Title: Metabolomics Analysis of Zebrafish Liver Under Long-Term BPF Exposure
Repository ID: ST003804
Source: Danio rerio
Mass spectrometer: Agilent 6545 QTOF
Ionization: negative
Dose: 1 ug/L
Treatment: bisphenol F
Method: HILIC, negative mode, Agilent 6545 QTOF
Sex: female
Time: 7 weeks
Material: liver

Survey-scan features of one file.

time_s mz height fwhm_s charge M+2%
34 119.0 1.2e4 15 - -
36 103.0 6.6e2 21 - -
41 208.9 6.9e2 15 - -
42 311.2 7.9e2 9 - -
43 95.0 1.4e4 68 - -
44 173.0 2.7e3 16 - -
44 115.1 6.5e2 35 - -
44 83.0 6.6e2 20 - -
45 104.0 1.5e3 20 - -
45 169.1 7.2e2 17 - -
45 89.0 6.7e2 18 - -
46 166.1 2.7e3 24 - -
46 96.0 7.5e2 26 - -
46 171.0 6.3e2 17 - -
48 336.9 1.1e3 16 - -
48 154.9 4.9e2 14 - -
49 97.0 5.8e2 47 - -
53 509.3 5.4e4 5 1 5
53 507.3 9.8e2 5 - -
54 865.5 1.1e5 5 1 13
54 525.3 1.5e3 5 1 -
54 495.3 8.9e2 5 - -
54 421.2 8.5e2 5 - -
54 465.3 7.6e2 5 - -
54 489.3 6.3e2 6 - -
55 325.2 5.7e3 7 1 -
55 473.3 5.2e3 7 1 -
55 265.1 4.6e3 7 1 -
55 339.2 3.7e3 6 1 -
55 747.5 1.2e3 12 - -
55 773.5 8.7e2 5 - -
55 590.4 7.9e2 6 - -
55 535.3 7.7e2 6 - -
55 279.2 6.0e2 7 - -
55 337.2 5.9e2 6 - -
56 311.2 6.2e3 7 1 -
56 321.2 3.0e3 6 1 -
56 297.2 2.1e3 8 - -
56 330.2 1.5e3 3 - -
56 434.2 1.3e3 7 - -
56 381.3 6.2e2 7 - -
56 388.2 5.5e2 5 - -
56 357.2 5.0e2 6 - -
57 283.3 3.2e4 3 - -
57 605.4 1.6e4 5 1 6
57 719.5 2.2e3 6 1 20
57 362.2 1.8e3 8 1 -
57 524.3 1.3e3 7 - -
57 269.2 1.1e3 3 1 -
57 229.1 1.1e3 6 - -
57 84.0 1.0e3 26 - -
57 301.6 8.5e2 6 - -
57 408.2 8.4e2 7 - -
57 591.4 8.0e2 7 - -
57 386.2 6.8e2 7 - -
57 354.2 5.1e2 5 - -
57 360.2 4.9e2 5 - -
58 327.2 2.5e5 6 1 7
58 281.3 7.7e4 3 1 -
58 883.5 2.3e4 5 1 -
58 881.5 1.6e4 5 1 -
58 834.5 1.2e4 5 1 17
58 885.6 1.1e4 5 1 11
58 303.2 1.0e4 7 1 7
58 909.6 4.5e3 5 1 19
58 806.5 4.1e3 6 1 29
58 305.2 3.6e3 7 1 -
58 907.5 2.3e3 5 1 -
58 331.3 1.8e3 7 1 -
58 307.3 1.7e3 6 - -
58 879.5 1.3e3 6 1 -
58 355.3 1.3e3 7 - -
58 832.5 8.2e2 5 1 -
58 357.3 6.7e2 4 - -
58 271.2 6.0e2 7 - -
58 878.5 5.9e2 5 - -
58 905.5 5.7e2 5 - -
58 349.3 5.5e2 5 - -
59 279.2 5.9e4 7 1 -
59 249.0 4.7e4 28 - -
59 301.2 2.4e4 7 1 -
59 284.3 1.2e4 4 1 -
59 454.2 8.8e3 6 1 5
59 855.5 2.7e3 6 1 -
59 857.5 2.1e3 6 1 -
59 267.2 8.6e2 5 - -
59 654.3 7.3e2 4 - -
59 309.2 6.9e2 9 - -
59 861.5 4.8e2 5 1 -
60 429.4 1.1e4 5 1 4
60 697.3 5.6e3 5 1 -
60 253.2 3.0e3 5 1 -
60 277.2 1.9e3 9 1 -
60 378.2 1.3e3 5 - -
60 621.4 1.1e3 7 1 -
60 440.2 7.5e2 6 - -
60 348.2 5.9e2 9 - -
60 395.2 5.9e2 4 - -
60 555.3 5.6e2 4 - -
61 293.2 3.7e4 6 1 2
61 309.2 4.8e3 6 1 16
61 513.3 1.8e3 7 1 -
61 114.9 1.5e3 5 - -
61 536.5 7.2e2 5 - -
61 299.3 5.8e2 9 - -
61 436.2 4.9e2 12 - -
62 255.2 8.7e5 6 1 1
62 283.3 4.1e5 6 1 1
62 515.3 1.4e5 7 1 4
62 375.3 2.1e4 6 1 3
62 762.5 1.7e4 7 1 -
62 403.3 1.2e4 6 1 -
62 374.2 1.1e4 6 1 29
62 329.3 1.1e4 5 1 -
62 790.5 1.0e4 6 1 17
62 788.5 6.4e3 7 1 -
62 357.3 5.4e3 7 1 -
62 764.5 5.2e3 7 1 22
62 786.5 4.2e3 6 1 -
62 746.5 2.3e3 7 - -
62 736.5 1.9e3 8 1 -
62 269.2 1.7e3 6 - -
62 241.2 1.3e3 9 - -
62 687.6 1.3e3 5 - -
62 738.5 1.1e3 8 1 -
62 585.5 1.0e3 4 - -
62 613.5 9.5e2 4 - -
62 772.5 8.1e2 7 - -
62 415.2 7.7e2 5 - -
62 297.2 7.1e2 8 - -
62 774.5 7.1e2 6 - -
62 371.3 7.0e2 7 - -
62 418.3 6.9e2 6 - -
62 748.5 6.4e2 13 - -
62 776.5 5.9e2 7 1 -
62 814.5 5.7e2 7 1 -
62 611.5 5.5e2 4 - -
62 183.0 5.4e2 13 - -
62 336.2 5.4e2 10 - -
62 373.3 5.1e2 5 - -
63 227.2 1.5e4 7 1 -
63 938.6 1.8e3 8 1 -
63 266.6 1.7e3 10 - -
63 390.3 1.6e3 5 - -
63 659.5 1.5e3 5 - -
63 501.3 9.7e2 10 - -
63 918.6 8.1e2 7 1 -
63 239.1 5.3e2 10 - -
63 760.5 5.2e2 6 - -
64 866.6 2.8e5 7 1 16
64 892.6 3.1e4 7 1 -
64 850.6 1.6e4 7 1 -
64 894.6 1.4e4 6 1 12
64 890.6 1.3e4 7 1 -
64 852.6 5.8e3 7 1 18
64 864.5 4.3e3 8 1 -
64 199.2 2.5e3 6 - -
64 880.6 2.5e3 7 1 -
64 804.6 2.1e3 7 1 23
64 824.5 2.0e3 8 1 -
64 876.6 1.8e3 7 1 -
64 878.6 1.7e3 6 1 -
64 912.5 1.3e3 8 1 -
64 920.6 1.0e3 8 1 -
64 874.6 9.6e2 7 1 -
64 828.6 9.4e2 6 1 -
64 914.6 7.9e2 7 1 -
64 916.6 6.3e2 7 1 -
64 832.6 6.1e2 7 - -
65 820.6 3.0e4 7 1 7
65 818.6 2.8e4 7 1 -
65 840.5 2.8e4 6 1 -
65 842.6 1.1e4 6 1 -
65 844.6 1.0e4 6 1 -
65 846.6 5.1e3 7 1 9
65 802.6 1.6e3 8 1 -
65 816.5 1.6e3 9 1 -
65 848.6 1.6e3 8 1 -
65 826.6 1.1e3 8 1 -
65 888.5 6.7e2 11 1 -
65 794.6 6.0e2 8 - -
65 793.5 5.8e2 11 - -
65 830.6 4.9e2 6 - -
66 171.1 3.8e3 7 1 -
66 545.3 1.9e3 5 - -
66 248.1 1.2e3 7 - -
66 364.2 5.1e2 8 - -
67 157.1 8.3e3 6 1 -
68 364.2 8.2e2 5 - -
69 545.3 2.6e3 5 1 -
70 115.1 6.3e2 9 - -
71 531.3 2.2e6 7 1 8
71 529.3 1.3e4 7 1 -
71 498.3 1.2e4 7 1 7
71 113.0 8.7e3 5 - -
71 763.6 2.6e3 8 1 15
71 143.1 1.8e3 6 - -
71 69.0 1.6e3 4 - -
71 351.2 7.4e2 5 - -
71 801.6 4.9e2 9 - -
